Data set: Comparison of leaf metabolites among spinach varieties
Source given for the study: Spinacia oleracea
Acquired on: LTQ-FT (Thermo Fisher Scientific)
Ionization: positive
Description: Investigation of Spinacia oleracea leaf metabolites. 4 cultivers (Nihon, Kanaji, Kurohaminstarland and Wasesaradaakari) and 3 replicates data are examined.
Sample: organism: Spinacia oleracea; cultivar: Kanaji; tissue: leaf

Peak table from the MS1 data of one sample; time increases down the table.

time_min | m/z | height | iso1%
47.69 | 770.557 | 5.8e3 | -
47.73 | 381.036 | 1.6e4 | -
47.73 | 786.466 | 1.3e4 | -
47.73 | 1200.770 | 1.0e4 | -
47.73 | 758.335 | 4.2e3 | -
47.76 | 379.792 | 2.8e4 | -
47.76 | 310.311 | 2.1e4 | -
47.76 | 1084.692 | 1.2e4 | -
47.76 | 774.603 | 8.7e3 | -
47.76 | 379.766 | 5.3e3 | -
47.82 | 376.031 | 2.5e4 | -
47.85 | 666.605 | 4.6e4 | 43
47.85 | 770.572 | 4.5e4 | 37
47.85 | 393.230 | 2.9e4 | -
47.85 | 378.029 | 1.9e4 | -
47.85 | 747.535 | 1.5e4 | -
47.85 | 758.469 | 1.3e4 | -
47.85 | 379.267 | 1.2e4 | -
47.85 | 188.019 | 1.2e4 | -
47.85 | 758.445 | 8.7e3 | -
47.88 | 379.295 | 4.1e4 | -
47.88 | 758.628 | 3.9e4 | -
47.88 | 766.481 | 3.6e4 | 51
47.88 | 1286.176 | 1.8e4 | 96
47.88 | 252.861 | 1.8e4 | -
47.88 | 758.638 | 1.6e4 | -
47.88 | 252.855 | 1.4e4 | -
47.88 | 762.585 | 1.2e4 | -
47.88 | 382.268 | 1.2e4 | -
47.88 | 764.564 | 1.2e4 | -
47.88 | 754.540 | 9.7e3 | -
47.88 | 758.993 | 8.6e3 | -
47.88 | 758.711 | 6.1e3 | -
47.91 | 699.598 | 1.6e4 | -
47.91 | 885.556 | 8.4e3 | -
47.91 | 758.392 | 8.3e3 | -
47.91 | 292.729 | 7.1e3 | -
47.91 | 567.431 | 3.4e3 | -
47.94 | 393.731 | 1.8e4 | -
47.94 | 292.722 | 7.2e3 | -
47.97 | 747.523 | 3.3e4 | -
47.97 | 376.031 | 2.6e4 | -
47.97 | 780.557 | 2.2e4 | -
47.97 | 602.448 | 1.2e4 | -
47.97 | 1139.735 | 1.2e4 | 129
47.97 | 373.754 | 1.2e4 | -
47.97 | 764.470 | 1.2e4 | -
47.97 | 645.594 | 1.2e4 | -
47.97 | 603.463 | 1.0e4 | -
47.97 | 585.416 | 7.6e3 | -
48.00 | 1356.790 | 4.8e4 | -
48.00 | 766.982 | 3.1e4 | -
48.00 | 394.338 | 1.4e4 | -
48.00 | 758.411 | 5.9e3 | -
48.03 | 307.227 | 1.6e4 | -
48.03 | 778.513 | 1.0e4 | -
48.03 | 601.388 | 8.0e3 | -
48.05 | 792.566 | 2.4e4 | -
48.05 | 1122.542 | 1.7e4 | 87
48.05 | 300.714 | 1.3e4 | 56
48.05 | 759.469 | 7.7e3 | -
48.05 | 300.709 | 7.4e3 | -
48.08 | 1102.702 | 4.1e4 | 37
48.08 | 864.587 | 3.7e4 | 68
48.08 | 601.409 | 3.6e4 | 39
48.08 | 747.478 | 3.6e4 | 51
48.08 | 604.436 | 7.1e3 | -
48.11 | 1494.011 | 2.9e4 | 99
48.11 | 1357.793 | 2.3e4 | -
48.11 | 568.445 | 1.5e4 | -
48.11 | 304.642 | 1.0e4 | -
48.11 | 807.550 | 9.9e3 | -
48.11 | 747.446 | 8.9e3 | -
48.11 | 609.242 | 4.5e3 | -
48.14 | 602.440 | 2.0e4 | -
48.14 | 1494.960 | 1.8e4 | 56
48.14 | 335.258 | 1.5e4 | -
48.14 | 292.723 | 1.5e4 | -
48.14 | 394.328 | 8.7e3 | -
48.14 | 235.178 | 8.1e3 | -
48.14 | 300.718 | 7.8e3 | -
48.14 | 769.475 | 7.0e3 | -
48.14 | 373.747 | 7.0e3 | -
48.14 | 774.603 | 6.1e3 | -
48.17 | 603.434 | 4.4e4 | -
48.17 | 729.496 | 2.4e4 | 44
48.17 | 909.562 | 1.9e4 | 67
48.17 | 253.190 | 5.6e3 | -
48.20 | 585.470 | 3.0e4 | 46
48.20 | 292.727 | 2.7e4 | -
48.20 | 806.545 | 2.5e4 | -
48.20 | 831.576 | 1.6e4 | -
48.20 | 834.577 | 1.5e4 | -
48.20 | 1496.021 | 1.4e4 | -
48.20 | 759.635 | 1.2e4 | -
48.20 | 1355.737 | 1.0e4 | -
48.20 | 793.570 | 9.4e3 | -
48.20 | 300.716 | 8.4e3 | -
48.23 | 567.442 | 3.9e4 | -
48.23 | 1493.958 | 1.9e4 | -
48.23 | 1124.538 | 1.8e4 | 52
48.23 | 585.480 | 1.1e4 | -
48.23 | 758.435 | 9.7e3 | -
48.23 | 292.731 | 9.1e3 | -
48.26 | 376.043 | 3.4e4 | -
48.26 | 747.523 | 3.1e4 | 55
48.26 | 252.856 | 1.9e4 | -
48.26 | 307.227 | 1.8e4 | -
48.26 | 292.731 | 7.4e3 | -
48.26 | 758.160 | 3.2e3 | -
48.29 | 252.860 | 1.8e4 | 34
48.29 | 1356.744 | 1.2e4 | -
48.29 | 760.607 | 1.1e4 | -
48.29 | 382.268 | 1.0e4 | -
48.29 | 1391.101 | 8.0e3 | -
48.31 | 786.495 | 1.1e4 | -
48.31 | 765.567 | 8.6e3 | -
48.31 | 789.783 | 7.2e3 | -
48.31 | 778.567 | 7.0e3 | 76
48.31 | 769.455 | 5.3e3 | -
48.34 | 817.561 | 2.0e4 | -
48.37 | 758.500 | 3.0e4 | -
48.37 | 376.031 | 2.4e4 | -
48.37 | 758.473 | 1.7e4 | -
48.37 | 379.268 | 1.3e4 | 48
48.37 | 373.755 | 1.1e4 | -
48.37 | 758.658 | 1.0e4 | -
48.37 | 778.515 | 9.1e3 | -
48.37 | 758.423 | 8.7e3 | -
48.37 | 758.680 | 8.5e3 | -
48.37 | 376.023 | 5.5e3 | -
48.40 | 769.489 | 3.9e4 | 51
48.40 | 758.484 | 2.7e4 | 40
48.40 | 1083.688 | 2.3e4 | -
48.40 | 378.029 | 1.6e4 | -
48.40 | 142.098 | 9.3e3 | -
48.40 | 767.987 | 5.3e3 | -
48.44 | 379.293 | 4.7e4 | 37
48.44 | 765.523 | 3.4e4 | -
48.44 | 252.857 | 2.4e4 | -
48.44 | 810.403 | 1.2e4 | -
48.44 | 188.020 | 1.1e4 | -
48.44 | 786.466 | 1.1e4 | -
48.47 | 252.861 | 2.0e4 | -
48.47 | 379.784 | 1.9e4 | -
48.47 | 393.731 | 1.5e4 | -
48.47 | 1140.735 | 1.3e4 | -
48.47 | 738.525 | 7.2e3 | -
48.47 | 609.242 | 5.8e3 | -
48.50 | 379.777 | 2.9e4 | -
48.50 | 1495.715 | 1.4e4 | -
48.50 | 252.852 | 1.1e4 | -
48.50 | 1184.667 | 9.9e3 | -
48.50 | 378.046 | 6.8e3 | -
48.50 | 601.411 | 5.3e3 | -
48.53 | 758.501 | 2.1e4 | -
48.53 | 585.436 | 2.0e4 | -
48.53 | 1184.170 | 1.4e4 | -
48.53 | 887.570 | 1.1e4 | -
48.53 | 1219.785 | 1.0e4 | -
48.56 | 376.031 | 2.3e4 | -
48.56 | 785.462 | 2.1e4 | -
48.56 | 381.036 | 1.8e4 | -
48.56 | 379.270 | 1.2e4 | -
48.56 | 252.850 | 1.0e4 | -
48.59 | 1066.239 | 3.8e4 | 147
48.59 | 609.264 | 1.8e4 | -
48.62 | 760.562 | 2.7e4 | -
48.62 | 761.549 | 7.4e3 | -
48.65 | 235.179 | 1.9e4 | -
48.71 | 379.770 | 5.3e3 | -
48.75 | 304.642 | 6.8e3 | -
48.78 | 759.487 | 5.0e3 | -
48.81 | 393.229 | 1.2e4 | -
48.81 | 142.097 | 8.0e3 | -
48.81 | 379.270 | 6.3e3 | -
48.84 | 1121.643 | 8.3e3 | -
48.84 | 380.038 | 6.0e3 | -
48.87 | 811.419 | 3.2e4 | -
48.87 | 1218.776 | 1.6e4 | 76
48.87 | 249.181 | 9.7e3 | -
48.87 | 570.325 | 5.7e3 | -
48.90 | 1084.690 | 1.6e4 | -
48.90 | 810.378 | 9.3e3 | -
48.90 | 249.206 | 6.9e3 | -
48.93 | 738.480 | 1.4e4 | -
48.93 | 610.268 | 5.8e3 | -
48.96 | 235.165 | 1.6e4 | -
48.96 | 811.920 | 1.1e4 | -
48.99 | 188.020 | 6.8e3 | -
49.02 | 540.947 | 3.8e4 | -
49.02 | 252.860 | 7.9e3 | -
49.05 | 739.483 | 6.4e3 | -
49.08 | 379.286 | 4.8e4 | -
49.08 | 235.177 | 1.6e4 | -
49.08 | 409.274 | 1.4e4 | -
49.08 | 379.293 | 1.3e4 | -
49.08 | 768.563 | 1.2e4 | -
49.08 | 394.324 | 1.0e4 | -
49.08 | 540.600 | 6.5e3 | -
49.08 | 761.544 | 5.4e3 | -
49.11 | 394.319 | 7.8e3 | -
49.14 | 1101.724 | 1.2e4 | -
49.17 | 811.920 | 9.3e3 | -
49.17 | 188.017 | 4.6e3 | -
49.21 | 779.541 | 7.3e3 | -
49.30 | 380.042 | 4.9e3 | -
49.30 | 252.850 | 2.8e3 | -
49.33 | 865.587 | 6.5e3 | -
49.33 | 304.641 | 6.1e3 | -
49.36 | 617.420 | 2.3e4 | -
49.36 | 189.018 | 5.1e3 | -
49.36 | 304.637 | 4.3e3 | -
49.36 | 380.004 | 2.8e3 | -
49.40 | 600.413 | 9.3e3 | -
49.43 | 376.042 | 2.2e4 | -
49.43 | 235.165 | 1.5e4 | -
49.43 | 469.354 | 9.7e3 | -
49.46 | 540.612 | 4.6e4 | -
49.46 | 249.181 | 9.4e3 | -
49.46 | 618.423 | 8.3e3 | -
49.49 | 599.409 | 2.0e4 | -
49.49 | 800.508 | 7.7e3 | -
49.49 | 378.046 | 4.5e3 | -
49.53 | 770.581 | 5.9e3 | -
49.56 | 541.281 | 1.8e4 | -
49.56 | 796.526 | 1.2e4 | -
49.56 | 810.399 | 6.8e3 | -
49.56 | 1123.713 | 4.6e3 | -
49.59 | 875.650 | 1.3e4 | 50
49.59 | 1215.784 | 1.2e4 | -
49.59 | 666.555 | 3.5e3 | -
49.62 | 615.404 | 3.6e4 | 46
49.62 | 633.415 | 1.5e4 | 40
49.62 | 758.624 | 4.6e3 | -
49.66 | 280.248 | 5.6e3 | -
49.69 | 235.165 | 1.7e4 | -
49.69 | 188.019 | 9.1e3 | -
49.72 | 759.589 | 2.4e4 | -
49.72 | 1118.656 | 5.5e3 | -
49.75 | 758.512 | 1.7e4 | -
49.75 | 553.261 | 8.7e3 | -
49.85 | 583.414 | 1.7e4 | 47
49.88 | 379.792 | 6.7e3 | -
49.88 | 469.324 | 3.9e3 | -
49.92 | 607.265 | 2.5e4 | -
49.92 | 490.425 | 1.5e4 | -
49.92 | 235.165 | 1.4e4 | -
49.95 | 796.594 | 1.7e4 | -
49.95 | 617.513 | 1.0e4 | -
49.99 | 377.041 | 4.6e4 | -
49.99 | 236.184 | 3.8e4 | -
49.99 | 1202.769 | 7.4e3 | -
49.99 | 1118.660 | 6.2e3 | -
50.08 | 236.184 | 3.3e4 | -
50.08 | 1201.767 | 1.5e4 | -
50.08 | 797.597 | 1.1e4 | -
50.08 | 1495.720 | 1.0e4 | -
50.08 | 379.270 | 5.1e3 | -
50.08 | 380.023 | 5.1e3 | -
50.12 | 692.581 | 8.5e3 | -
50.12 | 781.556 | 6.4e3 | -
50.12 | 1287.169 | 6.2e3 | -
50.15 | 1141.659 | 1.6e4 | -
50.15 | 379.788 | 1.4e4 | -
50.15 | 391.284 | 1.2e4 | -
50.15 | 686.475 | 9.8e3 | -
50.15 | 189.018 | 7.9e3 | -
50.15 | 188.019 | 7.6e3 | -
50.15 | 1253.530 | 5.9e3 | -
50.18 | 732.563 | 1.8e4 | -
50.18 | 617.420 | 1.5e4 | -
50.18 | 758.615 | 6.9e3 | -
50.18 | 380.041 | 3.4e3 | -
50.22 | 376.033 | 3.5e4 | -
50.22 | 619.435 | 3.2e4 | 48
50.22 | 601.425 | 1.5e4 | -
50.22 | 761.540 | 6.2e3 | -
50.22 | 810.433 | 6.1e3 | -
50.25 | 1200.765 | 2.3e4 | -
50.25 | 235.165 | 1.9e4 | -
50.25 | 553.596 | 1.2e4 | -
50.25 | 970.609 | 1.2e4 | -
50.25 | 605.249 | 7.6e3 | -
50.28 | 379.038 | 3.6e4 | -
50.31 | 235.177 | 1.5e4 | -
50.35 | 888.572 | 1.0e4 | -
50.35 | 117.590 | 4.7e3 | -
50.41 | 236.184 | 3.6e4 | -
50.41 | 379.286 | 2.2e4 | -
50.41 | 759.589 | 2.2e4 | -
50.41 | 188.019 | 8.7e3 | -
50.44 | 667.607 | 1.3e4 | -
50.44 | 583.415 | 9.5e3 | -
50.48 | 398.761 | 5.4e3 | -
50.51 | 379.286 | 2.4e4 | -
50.51 | 1105.668 | 1.8e4 | -
50.51 | 1214.781 | 1.6e4 | -
50.51 | 1121.641 | 1.4e4 | 76
50.51 | 726.479 | 1.1e4 | -
50.51 | 778.539 | 1.1e4 | -
50.51 | 304.641 | 9.4e3 | -
50.54 | 726.360 | 3.6e4 | 39
50.54 | 777.552 | 1.7e4 | -
50.54 | 1126.686 | 6.3e3 | -
50.57 | 1220.782 | 7.7e3 | -
50.60 | 615.498 | 2.8e4 | 55
50.60 | 615.404 | 2.5e4 | 54
50.60 | 799.534 | 1.7e4 | 56
50.60 | 759.618 | 4.5e3 | -
50.64 | 1140.656 | 4.2e4 | -
50.64 | 609.300 | 1.3e4 | -
50.64 | 188.019 | 1.1e4 | -
50.64 | 570.325 | 1.0e4 | -
50.64 | 379.791 | 6.8e3 | -
50.67 | 781.555 | 5.8e3 | -
50.70 | 608.268 | 1.1e4 | -
50.70 | 808.594 | 9.8e3 | -
50.74 | 815.508 | 1.7e4 | 55
50.74 | 394.324 | 9.6e3 | -
50.74 | 482.405 | 7.5e3 | -
50.77 | 377.033 | 5.3e3 | -
50.80 | 1100.713 | 2.8e4 | -
50.80 | 794.548 | 4.8e3 | -
50.84 | 235.182 | 2.2e4 | -
50.84 | 760.592 | 6.4e3 | -
50.84 | 249.206 | 5.2e3 | -
50.87 | 601.425 | 3.1e4 | 49
50.87 | 635.431 | 9.2e3 | -
50.90 | 618.420 | 9.0e3 | -
50.90 | 769.486 | 8.7e3 | -
50.90 | 394.333 | 6.6e3 | -
50.93 | 249.181 | 1.6e4 | -
50.93 | 352.244 | 1.4e4 | -
50.93 | 692.582 | 9.9e3 | -
51.00 | 235.183 | 2.5e4 | -
51.00 | 381.035 | 2.1e4 | -
51.00 | 266.232 | 1.5e4 | -
51.00 | 885.552 | 5.9e3 | -
51.03 | 379.038 | 4.4e4 | -
51.03 | 643.587 | 3.7e4 | -
51.03 | 609.264 | 2.4e4 | -
51.03 | 968.594 | 1.2e4 | -
51.03 | 526.431 | 6.7e3 | -
51.03 | 796.524 | 6.1e3 | -
51.06 | 236.184 | 4.6e4 | -
51.06 | 1120.729 | 1.5e4 | -
51.06 | 235.166 | 1.2e4 | -
51.06 | 810.901 | 8.8e3 | -
51.06 | 600.412 | 6.8e3 | -
51.09 | 605.249 | 5.6e3 | -
51.12 | 758.555 | 4.4e4 | -
51.12 | 969.595 | 1.0e4 | -
51.12 | 394.326 | 9.7e3 | -
51.12 | 379.293 | 6.4e3 | -
51.12 | 610.306 | 4.6e3 | -
51.15 | 379.287 | 1.5e4 | -
51.18 | 378.042 | 1.4e4 | -
51.18 | 541.281 | 1.3e4 | -
51.18 | 1495.706 | 1.1e4 | -
51.20 | 618.429 | 2.2e4 | -
51.23 | 619.436 | 4.7e4 | 42
51.23 | 601.425 | 2.7e4 | -
51.23 | 602.428 | 1.9e4 | -
51.26 | 336.326 | 1.2e4 | -
51.26 | 583.414 | 9.8e3 | -
51.26 | 1065.637 | 6.8e3 | -
51.26 | 589.244 | 6.5e3 | -
51.29 | 599.409 | 2.2e4 | -
51.29 | 249.181 | 1.4e4 | -
51.29 | 810.879 | 7.5e3 | -
51.29 | 117.590 | 6.5e3 | -
51.32 | 607.311 | 1.4e4 | -
51.32 | 1215.567 | 1.3e4 | 68
51.32 | 702.213 | 1.1e4 | -
51.32 | 1041.844 | 8.2e3 | -
51.32 | 303.648 | 8.2e3 | -
51.34 | 732.563 | 1.8e4 | 44
51.34 | 235.165 | 1.6e4 | -
51.34 | 772.594 | 1.4e4 | -
51.34 | 188.019 | 1.2e4 | -
51.34 | 1288.172 | 8.6e3 | -
51.34 | 629.274 | 8.2e3 | -
51.34 | 303.642 | 6.7e3 | -
51.37 | 266.233 | 1.4e4 | -
51.40 | 666.603 | 3.1e4 | -
51.40 | 608.314 | 5.7e3 | -
51.43 | 780.526 | 2.0e4 | -
51.43 | 377.033 | 6.1e3 | -
51.46 | 303.647 | 1.2e4 | -
51.49 | 382.029 | 1.4e4 | -
51.49 | 608.305 | 1.4e4 | -
51.49 | 188.019 | 1.3e4 | -
51.49 | 379.288 | 1.2e4 | -
51.49 | 304.641 | 1.2e4 | -
51.49 | 773.599 | 9.4e3 | -
51.49 | 189.018 | 8.6e3 | -
51.49 | 304.636 | 6.1e3 | -
51.49 | 117.590 | 5.6e3 | -
51.52 | 304.645 | 6.3e3 | -
